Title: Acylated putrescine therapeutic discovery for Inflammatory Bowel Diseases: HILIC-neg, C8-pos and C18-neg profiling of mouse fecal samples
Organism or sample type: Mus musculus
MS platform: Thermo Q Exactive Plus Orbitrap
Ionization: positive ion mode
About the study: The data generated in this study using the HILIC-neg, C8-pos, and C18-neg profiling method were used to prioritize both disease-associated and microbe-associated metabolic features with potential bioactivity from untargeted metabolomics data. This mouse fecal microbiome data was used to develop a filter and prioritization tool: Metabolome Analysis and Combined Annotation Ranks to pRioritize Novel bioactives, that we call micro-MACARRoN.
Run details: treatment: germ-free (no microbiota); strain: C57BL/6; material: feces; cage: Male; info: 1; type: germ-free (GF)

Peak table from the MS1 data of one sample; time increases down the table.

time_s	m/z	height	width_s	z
226	462.267	1.2e6	3	1
226	474.295	4.3e5	2	1
226	311.185	3.4e5	7	-
226	1097.534	3.1e5	2	1
226	569.333	6.5e5	3	1
226	690.462	4.8e5	3	1
226	227.164	4.0e5	6	-
226	414.321	5.6e5	3	1
226	539.284	5.3e5	3	-
226	376.261	2.2e5	3	2
227	227.200	5.8e5	4	-
227	397.305	5.0e5	8	-
227	405.308	4.3e5	4	1
227	375.321	2.4e5	4	-
227	478.262	2.2e5	3	1
227	398.274	3.1e5	2	2
227	514.290	2.6e5	6	1
228	254.211	1.1e6	5	1
228	359.326	8.8e5	3	1
228	570.384	5.7e5	4	1
228	563.336	3.5e5	2	1
228	285.206	2.9e5	10	-
228	374.199	2.6e5	3	1
228	906.496	2.1e5	2	-
228	332.289	6.0e5	3	1
228	371.240	4.6e5	3	1
228	305.279	2.7e5	3	-
228	243.214	4.8e5	4	-
228	366.263	4.3e5	3	1
228	253.179	5.6e5	6	1
228	342.263	5.3e5	4	-
228	586.379	2.1e5	5	-
229	225.148	2.8e5	9	-
229	243.159	3.8e5	6	1
229	256.299	5.6e5	2	1
229	544.293	3.2e5	3	1
229	318.300	3.1e5	2	1
230	363.300	1.3e6	3	1
230	454.315	5.5e5	3	1
230	577.355	4.6e5	2	1
230	442.316	4.1e5	3	-
230	589.299	4.6e5	4	1
230	564.319	4.1e5	3	1
230	301.284	2.8e5	6	1
231	748.504	2.4e5	3	1
231	403.293	9.8e5	7	-
231	555.309	8.9e5	6	1
231	660.452	8.3e5	4	1
231	365.316	7.2e5	3	1
231	704.478	5.8e5	3	1
231	383.269	3.9e5	3	2
231	603.317	3.1e5	3	1
231	367.331	3.1e5	4	1
231	237.185	3.0e5	23	-
231	299.161	2.6e5	3	-
232	347.305	5.8e5	3	-
232	272.221	8.6e5	3	1
232	386.290	4.6e5	3	1
232	427.295	4.3e5	3	2
232	416.336	2.8e5	3	-
232	269.211	2.1e5	16	-
232	409.256	9.9e5	5	1
232	405.282	4.9e5	3	2
232	312.193	4.0e5	3	-
232	305.279	2.9e5	4	-
232	290.268	2.7e5	3	-
232	449.309	2.4e5	3	2
232	268.227	2.3e5	7	-
232	332.289	7.5e5	3	1
232	243.195	6.6e5	4	1
232	407.324	5.0e5	3	1
233	628.426	3.8e5	4	1
233	550.340	3.8e5	3	1
233	444.295	4.4e5	3	1
233	327.077	9.3e5	5	-
233	310.235	8.1e5	3	1
233	644.420	2.1e5	5	-
234	410.289	8.2e5	4	1
234	372.347	5.4e5	7	-
234	601.299	2.5e5	5	1
234	278.209	2.2e5	3	-
234	688.448	2.1e5	3	1
234	315.252	9.9e5	3	1
234	269.172	4.3e5	6	1
234	279.231	1.2e6	3	1
234	337.234	1.1e6	3	1
234	346.295	2.1e5	3	-
234	425.337	4.3e5	3	1
234	272.258	4.3e5	6	1
234	404.297	2.8e5	7	-
234	689.346	2.5e5	3	1
235	356.279	1.2e6	3	1
235	395.203	5.8e5	3	1
235	355.211	4.6e5	3	1
235	417.185	2.2e5	3	-
235	344.279	1.3e6	3	1
235	517.330	1.2e6	3	1
235	464.282	4.5e5	3	1
235	444.331	3.6e5	3	1
235	373.222	2.2e5	3	-
235	337.200	2.1e5	3	-
235	333.203	2.1e5	6	-
235	500.304	2.0e5	3	-
236	674.468	1.1e6	3	1
236	447.914	7.5e5	4	1
236	270.242	2.3e5	8	-
236	434.882	8.6e5	4	1
236	718.494	6.9e5	3	1
236	390.276	4.7e5	3	2
236	762.520	2.8e5	4	1
236	461.930	2.6e5	4	-
236	234.161	2.3e5	5	-
236	452.870	1.2e6	5	1
236	546.309	9.4e5	3	1
236	450.873	7.5e5	4	1
236	412.290	6.1e5	3	2
236	445.917	3.8e5	4	-
236	440.336	2.7e5	7	1
236	451.908	2.7e5	4	-
236	338.266	2.1e5	9	-
236	463.927	2.1e5	4	-
236	434.303	6.0e5	3	2
236	409.175	3.8e5	3	1
236	349.237	2.8e5	3	-
236	466.352	2.7e5	3	1
237	365.277	1.2e6	6	1
237	387.193	6.1e5	3	1
237	270.206	3.9e5	6	1
237	399.271	3.8e5	4	-
237	240.232	3.3e5	6	1
237	478.329	2.8e5	3	-
237	456.864	4.3e5	5	-
237	313.237	3.6e5	9	1
238	286.274	3.2e5	7	1
238	257.174	2.5e5	5	-
238	686.468	2.3e5	3	1
238	265.216	2.1e5	7	-
239	568.311	6.1e5	5	1
239	392.277	3.4e5	3	-
239	387.357	4.2e5	3	1
239	544.311	2.3e5	3	-
240	439.352	6.8e5	3	1
240	308.220	2.4e5	6	-
240	408.394	6.9e5	3	1
240	492.327	2.4e5	3	2
240	946.527	1.1e6	3	1
240	335.219	6.2e5	7	1
240	295.226	5.6e5	12	1
240	412.305	3.3e5	6	-
240	732.509	7.5e5	3	-
240	330.263	5.5e5	6	1
240	327.252	3.3e5	6	1
240	493.280	3.2e5	3	1
240	525.307	2.6e5	4	1
241	463.324	7.3e5	3	2
241	419.298	7.3e5	4	2
241	397.285	7.1e5	3	2
241	367.245	6.4e5	6	1
241	291.195	3.9e5	4	1
241	236.172	2.5e5	5	-
241	375.271	2.0e5	3	2
241	221.117	1.2e6	4	1
241	410.324	9.9e5	10	1
241	441.311	8.4e5	3	2
241	402.230	6.2e5	3	1
241	238.143	6.0e5	4	1
241	331.187	4.8e5	4	1
241	398.326	3.9e5	7	-
241	776.535	3.4e5	3	1
241	733.513	2.8e5	3	-
241	388.342	6.6e5	11	1
241	485.337	4.9e5	3	2
241	458.347	4.4e5	3	1
241	358.295	2.6e5	5	-
242	507.350	3.4e5	3	2
242	346.331	3.3e5	3	1
242	288.253	2.2e5	6	-
242	582.326	2.8e5	3	1
243	409.219	9.5e5	3	1
243	228.268	9.0e5	6	-
243	394.295	7.3e5	4	-
243	306.203	4.5e5	5	-
243	364.283	2.2e5	10	1
243	286.237	4.0e5	7	-
243	431.201	3.7e5	3	1
243	409.342	3.6e5	4	1
243	384.394	2.3e5	6	-
243	369.227	2.2e5	3	-
243	400.305	2.0e5	9	-
243	223.063	7.1e5	5	-
243	411.282	3.4e5	3	-
243	297.082	3.4e5	5	-
243	271.190	3.4e5	10	1
243	337.074	2.4e5	5	-
243	225.185	2.1e5	25	-
244	242.284	4.6e5	7	-
244	433.295	2.2e5	3	2
244	647.508	8.5e5	3	1
244	438.318	6.5e5	9	-
244	352.320	6.1e5	9	-
244	302.144	5.6e5	5	-
244	406.292	3.4e5	10	-
244	507.377	3.3e5	3	-
245	408.308	8.6e5	8	-
245	450.357	4.5e5	4	1
245	548.324	3.4e5	3	-
245	464.358	2.9e5	6	-
245	251.200	2.7e5	11	-
245	420.331	5.1e5	6	1
245	344.315	4.2e5	7	1
245	332.279	3.3e5	6	1
245	315.194	2.9e5	5	-
245	275.200	2.3e5	5	-
245	508.382	2.1e5	3	-
245	376.305	6.5e5	6	-
245	293.210	6.5e5	6	1
245	521.347	2.5e5	4	2
245	424.341	2.5e5	3	-
246	382.279	9.2e5	3	1
246	373.766	7.8e5	3	2
246	404.292	6.8e5	3	2
246	660.339	6.0e5	3	1
246	790.551	3.0e5	4	-
247	470.332	1.0e6	3	2
247	426.305	1.0e6	3	2
247	492.345	8.1e5	4	2
247	321.149	4.3e5	5	1
247	382.781	4.0e5	3	-
247	343.131	3.1e5	5	-
247	834.577	2.0e5	4	1
247	448.318	1.0e6	4	2
247	514.358	5.9e5	4	2
247	386.326	5.5e5	8	-
247	298.346	3.9e5	5	1
247	414.321	3.6e5	4	-
247	536.371	3.1e5	4	1
247	395.779	2.5e5	3	-
247	409.311	2.1e5	8	-
247	269.247	5.1e5	5	1
247	302.269	4.3e5	13	1
247	222.182	3.5e5	4	-
248	324.250	7.2e5	4	1
248	320.255	5.7e5	5	1
248	256.227	8.7e5	3	1
248	298.274	7.3e5	4	1
248	280.263	3.8e5	6	1
248	273.184	6.2e5	5	1
249	285.242	6.0e5	6	1
249	247.226	5.7e5	10	1
249	638.389	3.9e5	3	1
249	272.294	1.3e6	9	1
249	440.303	4.4e5	4	2
249	423.357	2.2e5	3	1
249	271.226	2.2e5	13	-
250	368.315	8.6e5	9	1
250	390.297	7.4e5	7	1
250	284.294	6.8e5	8	1
250	369.261	3.7e5	10	1
250	462.316	2.2e5	4	-
251	384.310	2.9e5	15	-
251	550.368	2.8e5	4	2
251	307.187	2.5e5	7	-
251	350.305	2.4e5	21	-
251	286.209	2.7e5	7	-
251	404.246	2.3e5	3	1
252	367.331	4.5e5	3	1
252	564.393	2.1e5	3	-
252	267.195	3.7e5	8	-
252	455.326	1.1e6	4	2
252	433.313	8.8e5	4	-
252	241.216	3.1e5	12	-
252	467.384	2.7e5	5	-
253	804.566	1.1e6	5	1
253	499.353	9.8e5	4	2
253	521.366	9.0e5	4	2
253	543.379	6.4e5	4	2
253	565.392	3.7e5	4	2
253	477.339	1.1e6	4	2
253	402.787	8.3e5	5	2
253	317.208	1.2e6	5	1
253	308.279	3.4e5	9	1
253	424.800	2.2e5	4	2
253	293.174	2.1e5	5	-
253	326.268	2.0e5	5	1
254	946.527	8.7e5	4	1
254	422.326	5.7e5	5	1
254	510.285	5.5e5	3	1
254	433.815	4.5e5	4	-
254	313.177	3.2e5	3	1
254	273.205	6.0e5	7	1
254	291.252	4.1e5	10	-
255	329.211	3.3e5	5	-
255	400.280	2.8e5	3	1
255	235.205	2.5e5	7	-
255	310.237	1.2e6	4	1
255	253.216	4.8e5	6	1
255	491.337	2.3e5	5	2
256	426.320	2.5e5	3	-
256	371.326	1.2e6	6	1
256	355.339	5.0e5	9	1
256	393.307	4.4e5	7	1
256	469.324	4.2e5	5	2
256	335.164	9.1e5	6	1
256	366.299	5.9e5	9	1
256	357.146	5.4e5	6	1
256	367.245	3.5e5	4	-
257	255.279	2.6e5	6	-
257	342.336	7.8e5	7	1
257	335.218	3.9e5	3	1
257	579.389	3.2e5	5	2
257	310.310	3.1e5	9	-
257	388.281	2.7e5	8	-
258	468.388	2.6e5	4	-
258	437.373	1.2e6	3	1
258	467.384	3.9e5	4	-
259	459.355	5.7e5	3	1
259	398.326	1.2e6	5	1
259	288.224	2.6e5	5	-
259	440.823	9.0e5	5	-
259	659.412	8.2e5	3	1
259	404.337	3.9e5	6	1
259	594.914	2.3e5	4	2
259	425.214	2.1e5	6	-
259	319.224	1.1e6	6	1
259	373.350	2.6e5	18	-
259	654.457	2.5e5	4	1
259	529.377	2.3e5	5	-
260	403.232	3.9e5	5	1
260	572.400	6.0e5	5	2
260	374.362	4.4e5	3	1
260	594.412	3.6e5	4	1
260	287.221	1.3e6	5	-
260	550.387	7.6e5	5	2
260	373.294	7.3e5	7	1
260	237.221	5.7e5	5	1
260	374.343	3.9e5	7	1
260	318.263	2.9e5	5	1
260	484.347	1.2e6	4	2
260	506.361	1.2e6	4	2
260	390.321	1.1e6	6	1
260	528.373	1.0e6	5	2
260	284.331	9.4e5	4	1
260	462.334	8.6e5	5	1
260	309.203	4.0e5	5	-
260	386.326	2.6e5	5	1
261	437.348	7.1e5	3	1
261	862.608	4.9e5	5	1
261	431.808	3.6e5	6	-
261	462.836	5.1e5	5	2
262	372.347	1.1e6	17	-
263	468.308	5.3e5	4	1
263	395.332	3.2e5	6	-
264	520.358	2.6e5	5	2
265	368.258	4.9e5	16	-
265	498.345	3.9e5	5	2
265	451.389	3.7e5	3	1
265	328.266	5.1e5	22	-
266	608.409	4.0e5	5	2
266	297.082	3.5e5	7	-
266	328.320	2.6e5	7	-
266	299.221	3.7e5	9	-
266	518.324	8.4e5	4	1
266	306.279	2.7e5	4	-
267	478.292	1.0e6	3	1
267	346.331	4.9e5	6	1
267	357.299	4.1e5	4	1
267	392.313	8.8e5	13	1
267	370.331	5.6e5	14	1
267	623.433	4.0e5	5	2
267	631.920	3.0e5	4	2
267	532.367	2.3e5	3	1
267	413.348	2.2e5	3	-
268	601.421	6.2e5	5	1
268	389.111	4.1e5	6	1
268	261.242	2.8e5	6	-
268	328.284	2.1e5	5	1
268	579.909	5.5e5	5	2
268	529.457	3.7e5	3	1
268	536.385	2.3e5	5	2
268	402.357	4.2e5	4	1
268	601.922	4.1e5	5	2
269	557.395	9.2e5	5	2
269	579.408	8.5e5	5	1
269	263.237	7.2e5	5	1
269	316.284	6.8e5	6	1
269	642.421	2.8e5	5	1
269	321.240	1.3e6	5	1
269	469.342	1.2e6	6	2
269	535.382	1.2e6	5	2
269	513.369	1.2e6	5	2
269	330.300	2.7e5	10	1
269	491.355	8.1e5	5	2
269	294.240	3.9e5	7	1
270	344.352	7.9e5	9	1
270	272.258	7.5e5	6	1
270	653.933	2.7e5	5	1
270	514.372	2.2e5	5	-
270	434.362	2.2e5	3	1
271	722.504	4.1e5	9	-
271	410.324	6.0e5	3	-
